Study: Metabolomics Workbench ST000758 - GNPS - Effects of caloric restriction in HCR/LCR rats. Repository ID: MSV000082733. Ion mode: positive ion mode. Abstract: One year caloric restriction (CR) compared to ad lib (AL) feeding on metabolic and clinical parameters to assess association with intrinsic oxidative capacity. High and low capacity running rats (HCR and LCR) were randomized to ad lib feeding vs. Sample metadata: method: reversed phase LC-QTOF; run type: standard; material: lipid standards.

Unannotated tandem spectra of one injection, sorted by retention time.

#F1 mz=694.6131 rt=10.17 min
high [above 25% of base peak]: 694.6124, 579.5339 | mid [5-25%]: 677.5827, 457.3679 | low [below 5%]: 485.3976, 417.3345, 407.2545, 153.0900

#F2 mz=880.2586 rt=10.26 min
high [above 25% of base peak]: 880.2557 | mid [5-25%]: 610.8723, 609.8617, 608.8615, 607.8552, 580.8224, 579.8233, 578.8179, 577.8115, 576.8051, 575.8002 | low [below 5%]: 844.8403, 632.7395, 613.9108, 612.8925, 611.8769, 611.8551, 607.8298, 606.8375, 591.8642, 581.8497, 581.8200, 579.7985, 579.5250, 574.8220, 490.3575

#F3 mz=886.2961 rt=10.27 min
high [above 25% of base peak]: 886.2950, 613.8907, 581.8343 | mid [5-25%]: 582.8372, 580.8268 | low [below 5%]: 614.8967, 612.8840

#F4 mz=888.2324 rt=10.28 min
high [above 25% of base peak]: 888.2338 | mid [5-25%]: 615.8973, 614.8964, 613.8986, 583.8455, 582.8351, 581.8319 | low [below 5%]: 885.4422, 885.3615, 632.8584, 615.9224, 614.9446, 581.8560

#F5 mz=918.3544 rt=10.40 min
high [above 25% of base peak]: 918.3494, 613.8904 | mid [5-25%]: 614.8961, 612.8842

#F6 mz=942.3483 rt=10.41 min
high [above 25% of base peak]: 942.3567, 918.2773, 614.8958, 613.8910 | mid [5-25%]: 612.9069, 612.8796 | low [below 5%]: 939.3138, 882.5312, 59.0635

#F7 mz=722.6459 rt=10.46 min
high [above 25% of base peak]: 722.6460, 705.6260 | mid [5-25%]: 705.4959, 705.4648, 607.5817, 581.5247, 513.4312, 499.4205, 485.4022, 411.3309, 247.2411, 219.1331, 205.1199, 177.0846 | low [below 5%]: 705.7322, 705.6479, 705.5998, 623.5494, 581.5670, 527.4556, 445.3727, 293.2908, 293.2757, 229.1590, 205.1955, 165.0904, 121.0979

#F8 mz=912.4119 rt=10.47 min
high [above 25% of base peak]: 612.8852, 611.8791, 610.8727, 609.8661, 608.8605, 607.8539 | mid [5-25%]: 613.8893, 606.8478 | low [below 5%]: 909.3866

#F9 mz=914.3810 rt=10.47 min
high [above 25% of base peak]: 612.8849, 611.8784, 610.8726, 609.8660 | mid [5-25%]: 613.8907, 608.8599 | low [below 5%]: 911.3804, 614.8938

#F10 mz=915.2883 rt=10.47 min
high [above 25% of base peak]: 613.8907, 612.8845, 611.8785, 610.8718 | mid [5-25%]: 614.8926, 609.8663 | low [below 5%]: 912.3977

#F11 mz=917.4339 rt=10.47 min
high [above 25% of base peak]: 613.8893, 612.8831, 611.8785 | mid [5-25%]: 914.3956, 614.8972, 610.8972 | low [below 5%]: 615.8986

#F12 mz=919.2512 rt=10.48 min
high [above 25% of base peak]: 614.8932, 613.8897 | mid [5-25%]: 615.9033, 612.8861 | low [below 5%]: 916.3954

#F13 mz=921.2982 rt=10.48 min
high [above 25% of base peak]: 921.3106 | mid [5-25%]: 616.9018, 615.8983, 614.8942 | low [below 5%]: 918.3840, 633.8569, 632.8540, 617.9012, 613.8918, 612.8810

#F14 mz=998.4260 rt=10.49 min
high [above 25% of base peak]: 998.4171 | mid [5-25%]: 102.1289 | low [below 5%]: 937.2700, 916.2482, 613.8876, 612.8867, 611.8827, 100.1147

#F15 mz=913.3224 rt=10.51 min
high [above 25% of base peak]: 913.3214, 610.8734, 609.8673, 608.8604 | mid [5-25%]: 612.8856, 611.8791 | low [below 5%]: 910.3889, 614.8926, 613.8912, 607.8536

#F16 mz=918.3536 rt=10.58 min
high [above 25% of base peak]: 918.3521, 613.8923 | mid [5-25%]: 614.8962, 612.8855

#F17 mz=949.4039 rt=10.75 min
high [above 25% of base peak]: 949.4045, 644.9412 | mid [5-25%]: 645.9482, 613.8907, 612.8870 | low [below 5%]: 646.9437, 643.9342, 611.8759

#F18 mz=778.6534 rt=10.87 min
high [above 25% of base peak]: 778.6586, 761.6298, 743.6207 | mid [5-25%]: 491.3426, 473.3275, 237.0424, 221.0472 | low [below 5%]: 761.8138, 761.7413, 761.6936, 760.6953, 731.5806, 725.6115, 507.3300, 489.3506, 489.3223, 479.3024, 461.2929, 253.0301, 239.0600, 225.0088, 209.0100

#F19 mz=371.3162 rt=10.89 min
high [above 25% of base peak]: 371.3134, 354.3745, 354.3344, 268.9816, 268.2623, 259.1916, 194.9633, 129.0529 | mid [5-25%]: 354.3119, 311.1721, 275.2946, 268.9687, 267.0510, 166.9519, 131.0906, 111.0436, 102.1283, 101.0630, 89.1153, 88.1165, 88.1106, 59.0620 | low [below 5%]: 355.0654, 311.1161, 247.2419, 222.9834, 103.1381, 71.0848

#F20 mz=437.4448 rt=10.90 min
high [above 25% of base peak]: 420.3114, 256.9652, 88.1115 | mid [5-25%]: 377.2344, 350.3420, 317.0266, 274.9962, 274.9760, 149.0245, 89.1151 | low [below 5%]: 316.9914, 102.1250

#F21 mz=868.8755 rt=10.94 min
high [above 25% of base peak]: 581.5393, 580.5371, 579.5345 | low [below 5%]: 866.0236

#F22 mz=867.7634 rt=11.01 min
high [above 25% of base peak]: 580.5378, 579.5345

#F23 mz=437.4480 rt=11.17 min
high [above 25% of base peak]: 437.4463, 316.9794, 274.9796, 256.9643, 88.1122 | mid [5-25%]: 377.2098, 350.3363, 256.9540, 150.0251, 149.0259, 102.1246 | low [below 5%]: 217.1379

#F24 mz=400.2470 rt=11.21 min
high [above 25% of base peak]: 400.2505, 88.1132 | mid [5-25%]: 383.2828, 382.3215, 340.2189, 339.9650, 220.9162, 102.1277 | low [below 5%]: 383.3985, 383.3654, 383.3499, 382.3073, 365.3371, 365.2649, 365.1994, 297.2884, 279.9312, 257.9668

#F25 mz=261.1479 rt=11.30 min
high [above 25% of base peak]: 99.9794, 98.9760 | mid [5-25%]: 244.1932, 244.1242, 226.1814, 220.0573, 219.0641, 201.0983, 201.0623, 201.0446, 201.0257, 178.0492, 178.0142, 177.0093, 160.0383, 159.9988, 159.9724, 159.0580, 159.0321, 158.9955, 142.0386, 141.0398, 141.0029, 140.9798, 140.0024, 116.9859, 102.9711, 88.1129 | low [below 5%]: 244.1752, 219.9840, 208.1735, 200.9715, 160.0156, 101.0098, 83.0007, 54.9887

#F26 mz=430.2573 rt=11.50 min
high [above 25% of base peak]: 430.2532, 88.1129 | mid [5-25%]: 413.3051, 384.3393, 333.3001, 256.9628, 102.1293 | low [below 5%]: 413.3746, 413.3586, 413.3419, 413.2271, 411.8833, 395.3684, 395.3527, 384.3269, 370.1869, 369.9154, 367.3275, 350.3397, 350.3249, 343.3136, 343.2953, 333.2715, 328.1842, 279.1180, 265.9381, 255.1898, 240.2301, 151.0984, 89.1180

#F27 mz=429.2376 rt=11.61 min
high [above 25% of base peak]: 429.2422, 383.3295 | mid [5-25%]: 393.9340, 369.2053, 102.1262, 88.1113 | low [below 5%]: 410.9002, 383.3571, 369.1397, 369.0774, 369.0119, 368.9662, 350.9409, 350.8682, 349.1809, 347.1439, 346.9851, 341.0281, 341.0150, 332.8544, 326.9098, 324.9605, 309.1824, 307.0755, 295.1985, 292.8782, 275.0128, 269.1033, 265.0266, 187.1054, 165.0907, 103.1298

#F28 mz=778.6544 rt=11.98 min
high [above 25% of base peak]: 778.6575, 761.6324, 743.6227 | mid [5-25%]: 725.6129, 491.3414, 473.3289, 237.0428, 221.0474 | low [below 5%]: 731.5810, 507.3321, 489.3214, 479.3074, 461.2941, 253.0379, 239.0595, 209.0094, 193.0158

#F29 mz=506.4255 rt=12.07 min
high [above 25% of base peak]: 506.4217, 116.1433, 88.1126 | mid [5-25%]: 102.1273

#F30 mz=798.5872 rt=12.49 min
high [above 25% of base peak]: 391.2835 | mid [5-25%]: 798.5869, 279.1592, 167.0337, 149.0229 | low [below 5%]: 408.3098, 261.1493, 113.1321

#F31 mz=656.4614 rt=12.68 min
high [above 25% of base peak]: 656.4537, 639.4280, 621.4200, 591.3765, 439.3759, 327.0595, 309.0471 | mid [5-25%]: 639.4933, 609.4055, 609.3859, 579.3392, 549.2914, 495.4400, 411.3493, 383.3131, 337.0774, 325.0417, 299.0261, 297.0100, 281.0309, 281.0136 | low [below 5%]: 639.4588, 609.3699, 355.0861, 341.3092, 268.9849, 252.9838

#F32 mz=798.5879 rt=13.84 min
high [above 25% of base peak]: 391.2840 | mid [5-25%]: 798.5885, 279.1598, 167.0334, 149.0230 | low [below 5%]: 408.3116, 261.1482, 113.1326

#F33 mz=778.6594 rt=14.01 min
high [above 25% of base peak]: 778.6582, 761.6293, 743.6214 | mid [5-25%]: 731.5863, 491.3405, 473.3291, 237.0422, 221.0477 | low [below 5%]: 725.6125, 713.5784, 479.3077, 461.2914, 253.0367, 239.0592, 209.0110

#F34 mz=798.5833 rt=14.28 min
high [above 25% of base peak]: 391.2840 | mid [5-25%]: 798.5872, 279.1591, 167.0333, 149.0231 | low [below 5%]: 408.3064, 261.1469, 113.1320

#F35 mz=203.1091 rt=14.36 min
high [above 25% of base peak]: 203.1115, 161.0659, 143.0550, 119.0198, 101.0083, 82.9991 | mid [5-25%]: 179.9851, 161.9671, 143.0366, 143.0193, 142.9760, 111.0052, 101.9490 | low [below 5%]: 186.1104, 185.1267, 173.1063, 170.1089, 168.1049, 162.0076, 161.0981, 161.0363, 161.0267, 160.0916, 142.0352, 129.0688, 125.9609, 125.0252, 102.9551, 98.9771, 61.9314

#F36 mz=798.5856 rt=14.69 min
high [above 25% of base peak]: 391.2846 | mid [5-25%]: 798.5836, 279.1590, 167.0340, 149.0229 | low [below 5%]: 408.3109, 261.1476, 113.1329

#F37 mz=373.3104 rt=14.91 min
high [above 25% of base peak]: 373.3111, 356.1153 | mid [5-25%]: 313.0220, 289.9471, 271.9386, 270.9714, 268.9738, 263.2354, 253.0780, 245.2265, 88.1116 | low [below 5%]: 356.2669, 356.1444, 355.2973, 329.0538, 313.1344, 312.9596, 289.9557, 286.9748, 247.0487, 227.0152, 208.9252, 182.1935, 168.9483, 166.9511, 161.1317, 159.1171, 133.1013, 107.9671, 107.0875, 102.1301, 98.9763, 95.0877, 88.1191, 80.9493, 59.0628

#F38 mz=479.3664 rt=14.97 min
high [above 25% of base peak]: 88.1128 | mid [5-25%]: 89.1159

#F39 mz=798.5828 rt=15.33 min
high [above 25% of base peak]: 391.2847 | mid [5-25%]: 798.5839, 279.1581, 167.0327, 149.0231 | low [below 5%]: 408.3131, 261.1497, 113.1325

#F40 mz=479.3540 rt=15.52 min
high [above 25% of base peak]: 88.1130 | mid [5-25%]: 89.1164
